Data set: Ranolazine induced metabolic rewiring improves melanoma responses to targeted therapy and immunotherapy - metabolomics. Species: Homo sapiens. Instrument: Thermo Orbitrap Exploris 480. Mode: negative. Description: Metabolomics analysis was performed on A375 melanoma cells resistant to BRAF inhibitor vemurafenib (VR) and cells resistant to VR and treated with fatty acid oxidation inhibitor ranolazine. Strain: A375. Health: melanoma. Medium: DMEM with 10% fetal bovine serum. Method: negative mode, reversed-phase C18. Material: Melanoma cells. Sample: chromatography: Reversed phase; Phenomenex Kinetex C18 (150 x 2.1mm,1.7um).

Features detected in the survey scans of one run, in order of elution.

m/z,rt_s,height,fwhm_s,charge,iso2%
248.973,135,8.3e4,5,-,-
308.198,135,7.6e4,7,-,-
345.283,135,5.1e4,2,-,-
451.151,135,3.7e5,2,1,-
837.550,135,7.5e4,2,-,-
479.118,135,6.3e4,2,-,-
378.294,135,3.2e5,15,-,-
426.187,135,2.0e5,3,-,-
535.274,135,1.2e5,5,-,-
404.151,135,7.6e4,3,-,-
128.035,135,6.5e4,2,-,-
242.176,135,5.4e4,1,-,-
233.155,135,4.8e4,2,-,-
160.936,135,5.3e5,13,-,-
253.142,135,3.3e5,2,-,-
579.412,135,2.7e5,2,1,-
239.126,135,2.7e5,2,-,-
467.232,135,2.4e5,20,-,-
645.532,135,1.4e5,1,-,-
344.271,135,1.4e5,5,-,-
450.297,135,1.2e5,9,-,-
879.503,135,9.3e4,4,-,-
408.269,136,2.2e5,5,-,-
375.306,136,2.0e5,13,-,-
343.228,136,1.6e5,1,-,-
187.061,136,7.1e4,2,-,-
119.035,136,6.0e4,4,-,-
453.260,136,5.4e4,2,-,-
791.487,136,2.0e5,2,1,-
404.328,136,1.8e5,7,-,-
451.307,136,1.1e5,1,-,-
548.239,136,8.0e4,2,-,-
65.015,136,6.3e4,1,-,-
287.223,136,2.7e5,2,-,-
527.200,136,9.7e4,2,-,-
468.235,136,8.3e4,6,-,-
422.258,136,8.1e4,5,-,-
425.277,136,7.9e4,13,-,-
96.391,136,5.4e4,1,-,-
295.228,137,2.9e5,2,-,-
905.518,137,2.0e5,3,-,-
888.569,137,1.9e5,10,-,-
83.058,137,1.8e5,3,-,-
267.197,137,1.7e5,3,-,-
455.277,137,1.7e5,6,-,-
383.280,137,1.6e5,2,-,-
513.238,137,1.5e5,13,-,-
375.314,137,1.2e5,12,-,-
531.248,137,1.1e5,20,-,-
257.139,137,8.1e4,4,-,-
379.226,137,7.7e4,5,-,-
654.360,137,6.1e4,5,-,-
670.300,137,5.6e4,4,-,-
327.254,137,3.9e5,2,-,-
500.278,137,3.6e5,3,-,-
319.228,137,3.3e5,2,1,-
161.914,137,3.1e5,10,-,-
931.534,137,1.5e5,2,1,-
536.283,137,1.3e5,2,-,-
387.294,137,8.4e4,22,-,-
406.307,137,7.6e4,3,-,-
395.239,137,6.7e4,2,-,-
907.526,137,5.1e4,1,-,-
829.487,137,1.5e5,4,-,-
161.936,137,7.2e4,3,-,-
243.197,137,1.2e5,2,-,-
179.056,137,5.5e4,2,-,-
116.926,138,1.9e5,4,-,-
613.032,138,1.4e5,2,-,-
599.017,138,1.2e5,1,-,-
452.295,138,1.1e5,10,-,-
501.282,138,8.6e4,3,-,-
115.076,138,8.2e4,2,-,-
417.172,138,7.6e4,4,-,-
221.155,138,6.0e5,1,-,-
307.194,138,4.3e5,18,-,-
564.096,138,2.9e5,1,1,-
521.219,138,8.3e4,8,-,-
168.989,138,8.0e4,7,-,-
530.228,138,7.9e4,2,-,-
429.286,138,6.9e4,4,-,-
243.124,138,5.9e4,2,-,-
890.585,138,4.1e5,5,-,-
345.243,138,2.4e5,2,-,-
399.275,138,1.7e5,2,-,-
185.082,138,8.1e4,12,-,-
92.928,138,6.3e4,5,-,-
309.174,138,6.1e4,2,-,-
313.239,138,4.4e5,2,-,-
242.176,138,6.0e4,3,-,-
369.301,139,9.8e4,1,-,-
424.274,139,3.9e5,23,-,-
375.278,139,2.4e5,5,-,-
427.182,139,1.6e5,2,-,-
355.249,139,1.5e5,4,-,-
97.328,139,1.4e5,3,-,-
891.587,139,1.3e5,5,-,-
389.176,139,1.0e5,2,-,-
93.824,139,9.7e4,4,-,-
673.482,139,9.3e4,5,-,-
111.000,139,6.4e4,2,-,-
843.519,139,5.0e5,3,1,25
707.402,139,2.1e5,4,-,-
83.058,139,1.5e5,2,-,-
379.147,139,1.3e5,1,-,-
561.438,139,1.2e5,9,-,-
481.302,139,1.1e5,4,-,-
371.280,139,1.1e5,5,-,-
653.358,139,1.0e5,9,-,-
909.548,139,8.8e4,2,-,-
187.061,139,8.4e4,4,-,-
453.260,139,7.4e4,8,-,-
538.378,139,7.3e4,4,-,-
171.066,139,6.8e4,2,-,-
779.471,139,6.4e4,2,-,-
211.134,139,6.4e4,2,-,-
485.258,139,6.2e4,2,-,-
287.114,139,5.9e4,2,-,-
534.355,140,1.6e5,6,-,-
552.273,140,1.6e5,2,-,-
422.258,140,7.7e4,5,-,-
700.393,140,6.2e4,5,-,-
805.485,140,3.0e5,4,-,-
469.292,140,1.4e5,4,-,-
307.200,140,1.0e5,15,-,-
680.478,140,9.3e4,5,-,-
442.266,140,7.7e4,2,-,-
182.989,140,2.7e5,39,-,-
793.503,140,2.4e5,3,1,-
341.270,140,1.9e5,2,-,-
598.370,140,1.1e5,19,-,-
369.265,140,9.0e4,5,-,-
670.300,140,8.4e4,2,-,-
207.051,140,8.3e4,4,-,-
113.024,140,7.7e4,16,-,-
423.315,140,5.9e4,3,-,-
201.906,140,2.7e5,11,-,-
446.242,140,1.5e5,21,-,-
68.996,140,1.5e5,4,-,-
174.887,140,1.1e5,19,-,-
677.449,140,1.0e5,9,-,-
247.170,140,9.8e4,1,-,-
301.239,140,9.1e4,2,-,-
128.035,140,8.2e4,4,-,-
433.317,141,6.7e5,5,1,-
319.213,141,6.6e5,1,-,-
515.450,141,5.4e5,2,1,-
491.359,141,1.9e5,4,1,-
309.184,141,1.8e5,1,-,-
545.264,141,1.1e5,11,-,-
80.917,141,9.3e4,9,-,-
78.919,141,8.8e4,5,-,-
493.193,141,8.3e4,8,-,-
85.030,141,8.2e4,3,-,-
409.273,141,3.4e5,5,-,-
165.040,141,2.2e5,1,-,-
436.292,141,1.4e5,4,-,-
411.270,141,1.1e5,4,-,-
593.428,141,6.7e4,1,-,-
397.254,141,4.9e5,16,1,42
585.528,141,1.9e5,9,-,-
166.994,141,1.3e5,21,-,-
785.670,141,1.2e5,5,1,-
285.207,141,1.1e5,2,-,-
629.003,141,9.6e4,1,-,-
779.517,141,8.8e4,7,1,-
175.080,141,7.5e4,7,-,-
184.916,141,7.3e4,8,-,-
417.341,142,6.8e5,20,1,-
614.358,142,4.4e5,15,1,-
593.373,142,4.3e5,15,-,-
887.564,142,4.2e5,9,-,-
145.052,142,4.0e5,2,-,-
537.384,142,3.3e5,35,-,-
329.288,142,3.1e5,16,-,-
611.384,142,2.8e5,11,1,-
421.299,142,2.6e5,21,-,-
597.368,142,2.4e5,21,-,-
375.309,142,2.3e5,7,-,-
706.900,142,2.3e5,6,1,-
283.228,142,2.3e5,4,-,-
461.203,142,2.2e5,3,-,-
862.553,142,2.2e5,2,-,-
65.015,142,2.2e5,1,-,-
835.534,142,2.2e5,1,-,-
194.049,142,2.1e5,12,-,-
527.253,142,2.0e5,2,-,-
702.597,142,2.0e5,9,-,-
423.074,142,1.9e5,2,-,-
464.315,142,1.9e5,2,-,-
401.141,142,1.7e5,4,-,-
536.283,142,1.7e5,2,-,-
97.328,142,1.7e5,4,-,-
381.260,142,1.7e5,1,-,-
285.244,142,1.6e5,3,-,-
256.997,142,1.6e5,2,-,-
149.010,142,1.5e5,1,-,-
806.490,142,1.5e5,4,-,-
412.171,142,1.4e5,6,-,-
166.040,142,1.4e5,1,-,-
909.547,142,1.4e5,1,-,-
859.533,142,1.3e5,3,-,-
596.348,142,1.2e5,9,-,-
201.957,142,1.2e5,4,-,-
911.566,142,1.2e5,3,-,-
507.191,142,1.2e5,9,-,-
614.988,142,1.1e5,2,-,-
68.014,142,1.1e5,2,-,-
129.019,142,1.1e5,9,-,-
93.824,142,1.1e5,3,-,-
505.375,142,9.6e4,1,-,-
167.038,142,9.6e4,1,-,-
379.244,142,9.4e4,10,-,-
456.263,142,9.2e4,3,-,-
590.268,142,8.7e4,12,-,-
699.892,142,8.3e4,6,-,-
472.267,142,7.4e4,2,-,-
439.256,142,7.1e4,3,-,-
653.459,142,7.1e4,4,-,-
299.150,142,6.9e4,5,-,-
411.234,142,2.6e5,9,-,-
434.276,142,2.2e5,1,-,-
526.294,142,2.0e5,2,-,-
611.329,142,1.6e5,2,1,-
143.991,142,1.4e5,6,-,-
368.193,142,1.3e5,13,-,-
272.231,142,1.0e5,4,-,-
415.270,142,8.6e4,7,-,-
98.025,142,7.8e4,9,-,-
137.987,142,7.6e4,6,-,-
149.995,142,7.0e4,2,-,-
134.865,142,6.7e4,4,-,-
201.113,142,6.1e4,6,-,-
256.846,142,1.4e5,7,-,-
843.502,142,9.7e4,1,-,-
340.239,142,6.6e4,1,-,-
203.087,142,5.8e4,3,-,-
395.239,143,9.9e4,7,-,-
84.009,143,8.7e4,3,-,-
836.537,143,8.8e4,2,-,-
413.291,143,1.2e5,2,-,-
418.271,143,8.8e4,4,-,-
330.292,143,6.2e4,3,-,-
510.262,143,5.0e4,3,-,-
427.306,143,1.6e5,2,-,-
489.269,143,8.6e4,2,-,-
117.056,143,8.4e4,7,-,-
410.276,143,8.2e4,2,-,-
393.286,143,6.9e4,4,-,-
92.928,143,6.1e4,5,-,-
327.254,144,2.2e5,1,-,-
117.932,144,7.4e4,5,-,-
529.277,144,6.0e4,1,-,-
257.212,144,1.2e5,1,-,-
103.004,144,7.1e4,4,-,-
355.285,144,6.3e4,4,-,-
229.108,144,5.9e4,2,-,-
311.259,144,1.0e5,2,-,-
586.532,144,7.2e4,11,-,-
407.257,144,6.5e5,3,1,-
372.161,144,9.3e4,4,-,-
418.289,145,3.1e5,3,-,-
933.550,145,2.2e5,2,1,-
426.188,145,2.0e5,2,1,-
599.508,145,2.0e5,2,-,-
528.273,145,2.0e5,4,-,-
915.596,145,1.6e5,5,1,-
367.285,145,1.3e5,1,-,-
643.534,145,8.2e4,2,-,-
393.296,145,7.9e4,7,-,-
593.390,145,7.4e4,6,-,-
495.318,145,7.4e4,5,-,-
309.174,145,7.2e4,2,-,-
794.506,145,6.5e4,2,-,-
525.310,145,6.3e4,3,-,-
528.256,145,6.1e4,3,-,-
882.522,145,6.3e5,3,-,-
895.534,145,2.1e5,4,1,-
114.020,145,1.1e5,21,-,-
846.538,145,9.6e4,5,-,-
769.502,145,9.1e4,2,-,-
231.087,145,5.9e4,2,-,-
149.995,145,5.4e4,4,-,-
590.339,145,5.2e4,3,-,-
315.254,145,3.1e5,2,-,-
297.280,145,1.5e5,2,-,-
257.103,145,6.5e4,4,-,-
763.540,145,5.7e4,3,-,-
409.254,145,2.4e5,3,-,-
410.257,145,1.1e5,2,-,-
93.824,145,8.3e4,3,-,-
173.118,145,5.5e4,3,-,-
434.276,146,2.4e5,3,-,-
299.223,146,1.7e5,2,-,-
97.328,146,1.3e5,1,-,-
185.118,146,6.0e4,2,-,-
539.326,146,5.8e4,5,-,-
171.066,146,5.2e4,2,-,-
71.014,146,1.1e5,5,-,-
159.942,146,7.2e4,7,-,-
836.537,146,5.0e4,2,-,-
359.244,146,1.7e5,2,-,-
871.550,146,1.0e5,3,-,-
78.919,146,6.8e4,4,-,-
536.407,146,5.3e4,3,-,-
249.186,147,7.8e4,1,-,-
311.296,147,6.4e4,4,-,-
406.308,147,5.6e4,2,-,-
505.375,147,4.7e5,2,1,-
281.173,147,2.7e5,1,-,-
607.443,147,2.5e5,2,-,-
845.534,147,1.7e5,5,-,-
267.158,147,1.5e5,1,-,-
429.244,147,6.8e4,3,-,-
134.865,147,6.0e4,3,-,-
531.248,147,5.8e4,4,-,-
388.155,147,4.8e5,2,1,-
345.228,147,3.0e5,2,-,-
375.278,147,2.2e5,10,-,-
535.403,147,2.1e5,9,-,-
673.563,147,1.7e5,2,1,-
97.328,147,1.5e5,1,-,-
425.327,147,1.3e5,3,-,-
561.438,147,1.1e5,11,-,-
80.917,147,9.9e4,14,-,-
779.517,147,9.5e4,4,-,-
142.020,147,9.3e4,5,-,-
475.183,147,8.8e4,4,-,-
93.824,147,8.4e4,2,-,-
367.269,147,8.2e4,16,-,-
565.342,147,7.8e4,1,-,-
95.025,147,6.0e4,2,-,-
365.273,147,5.4e4,2,-,-
351.195,147,5.2e4,2,-,-
331.213,147,6.0e5,1,1,-
389.296,147,2.2e5,3,-,-
449.276,147,1.5e5,2,-,-
549.290,147,1.3e5,5,-,-
463.291,147,1.0e5,3,-,-
107.923,147,7.1e4,5,-,-
538.387,147,6.8e4,2,-,-
87.045,147,6.8e4,1,-,-
201.077,147,6.3e4,2,-,-
243.160,147,6.2e4,2,-,-
369.259,147,5.3e4,3,-,-
229.145,147,4.9e4,4,-,-
544.485,147,4.9e4,2,-,-
303.181,148,6.4e5,2,1,-
819.501,148,2.0e5,2,1,-
627.539,148,1.3e5,4,-,-
403.270,148,1.1e5,4,-,-
786.672,148,9.4e4,2,-,-
185.082,148,8.5e4,4,-,-
452.295,148,8.3e4,7,-,-
101.061,148,7.7e4,3,-,-
104.954,148,7.7e4,1,-,-
848.666,148,6.9e4,5,-,-
287.114,148,6.6e4,16,-,-
243.124,148,6.5e4,8,-,-
231.087,148,6.2e4,3,-,-
671.297,148,5.7e4,5,-,-
413.231,148,5.4e4,2,-,-
419.152,148,5.2e4,2,-,-
145.051,148,7.4e4,5,-,-
116.035,148,5.6e4,4,-,-
255.088,148,5.6e4,5,-,-
87.009,148,3.6e5,16,-,-
469.293,148,1.4e5,4,-,-
557.333,148,1.0e5,2,-,-
129.092,148,1.0e5,4,-,-
439.247,148,9.5e4,4,-,-
84.028,148,9.2e4,11,-,-
342.173,148,7.8e4,3,-,-
289.166,148,5.9e5,1,-,-
180.034,148,3.4e5,11,-,-
97.328,148,1.3e5,2,-,-
563.248,148,8.4e4,18,-,-
93.824,148,7.4e4,3,-,-
100.004,148,6.1e4,5,-,-
419.283,148,5.4e4,4,-,-
535.413,149,1.3e5,5,-,-
521.397,149,8.1e4,3,-,-
112.955,149,6.3e4,5,-,-
389.337,149,5.6e4,5,-,-
451.325,149,5.5e4,3,-,-
527.199,149,5.4e4,1,-,-
227.398,149,3.5e5,5,-,-
65.015,149,2.7e5,1,-,-
171.067,149,1.7e5,1,-,-
375.310,149,1.5e5,6,-,-
426.188,149,1.3e5,3,-,-
618.485,149,7.0e4,1,-,-
185.118,149,6.4e4,4,-,-
69.009,149,6.0e4,2,-,-
98.171,149,3.3e5,1,-,-
275.150,149,2.8e5,2,-,-
201.113,149,6.2e4,3,-,-
98.282,150,2.9e5,1,-,-
217.854,150,2.8e5,23,-,-
375.279,150,1.7e5,9,-,-
